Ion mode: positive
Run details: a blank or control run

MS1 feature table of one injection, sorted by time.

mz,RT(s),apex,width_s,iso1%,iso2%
132.066,595,9.8e3,18,-,-
119.083,597,1.7e4,67,-,-
160.133,597,9.7e3,20,-,-
420.021,597,7.4e3,22,-,-
112.062,599,1.5e4,46,-,-
270.148,599,9.6e3,12,-,-
153.077,599,7.8e3,14,-,-
84.058,601,2.7e4,198,-,-
290.269,601,1.2e4,87,-,-
230.916,601,1.2e4,178,-,-
176.139,601,1.1e4,91,-,-
254.160,601,1.1e4,50,-,-
213.148,601,1.0e4,50,-,-
125.060,601,8.6e3,18,-,-
158.137,601,8.4e3,12,-,-
125.071,603,1.2e5,109,-,-
212.105,603,1.7e4,16,-,-
244.154,603,1.1e4,129,-,-
118.050,603,7.8e3,16,-,-
135.076,605,1.3e5,61,-,-
147.113,605,1.2e4,171,-,-
358.201,605,9.5e3,22,-,-
212.103,607,1.5e4,8,-,-
202.926,607,1.1e4,16,-,-
196.108,607,1.1e4,16,-,-
274.057,607,1.0e4,36,-,-
159.157,607,1.0e4,71,-,-
105.043,609,1.1e5,54,-,-
214.984,609,5.4e4,423,-,-
118.082,609,2.4e4,20,-,-
249.961,609,1.7e4,26,-,-
167.101,609,9.9e3,14,-,-
445.164,609,9.9e3,20,-,-
139.070,609,9.6e3,12,-,-
120.972,609,8.3e3,30,-,-
168.065,609,8.2e3,16,-,-
132.081,609,8.2e3,26,-,-
170.056,609,7.5e3,16,-,-
124.059,611,9.6e3,26,-,-
181.048,611,8.3e3,12,-,-
190.107,613,8.4e3,8,-,-
212.033,613,7.8e3,30,-,-
135.076,615,1.2e5,8,-,-
216.159,615,1.3e4,136,-,-
127.095,615,7.7e3,30,-,-
200.013,617,1.2e4,162,-,-
185.117,617,9.4e3,28,-,-
100.087,617,7.9e3,18,-,-
111.044,617,7.2e3,18,-,-
111.081,619,1.0e4,16,-,-
154.097,619,8.6e3,24,-,-
238.180,619,7.9e3,12,-,-
240.144,619,7.3e3,10,-,-
101.071,621,1.4e5,18,-,-
118.091,621,2.2e4,69,-,-
103.131,621,1.1e4,48,-,-
151.975,621,1.0e4,22,-,-
98.060,621,7.8e3,14,-,-
123.117,623,1.2e4,93,-,-
125.096,623,9.7e3,18,-,-
183.194,623,7.5e3,28,-,-
227.200,623,7.2e3,16,-,-
139.075,625,1.3e4,30,-,-
153.077,625,1.2e4,22,-,-
121.101,625,1.1e4,43,-,-
332.322,625,1.1e4,10,-,-
166.123,625,1.0e4,77,-,-
78.956,625,9.7e3,22,-,-
118.082,627,2.3e4,32,-,-
140.071,627,1.8e4,67,-,-
122.060,627,1.2e4,73,-,-
227.212,627,8.7e3,28,-,-
134.092,627,8.3e3,44,-,-
163.086,629,1.2e4,38,-,-
163.033,629,1.2e4,144,-,-
136.051,629,1.0e4,28,-,-
98.097,629,7.9e3,12,-,-
156.040,631,1.4e4,198,-,-
164.920,631,1.3e4,36,-,-
354.026,631,1.1e4,18,-,-
205.086,631,8.6e3,24,-,-
445.165,631,7.2e3,19,-,-
314.146,633,1.2e4,83,-,-
203.081,633,1.1e4,18,-,-
171.102,633,1.0e4,20,-,-
144.066,633,9.9e3,65,-,-
121.076,633,9.9e3,18,-,-
140.045,633,8.3e3,24,-,-
142.939,635,2.2e4,36,-,-
260.001,635,1.2e4,23,-,-
198.185,635,1.0e4,17,-,-
262.143,635,8.7e3,14,-,-
101.116,635,7.9e3,14,-,-
183.965,637,2.6e4,30,-,-
191.164,637,1.2e4,20,-,-
73.040,637,7.2e3,20,-,-
107.061,637,7.1e3,10,-,-
139.075,639,1.5e4,26,-,-
134.096,639,9.4e3,49,-,-
152.128,639,9.1e3,14,-,-
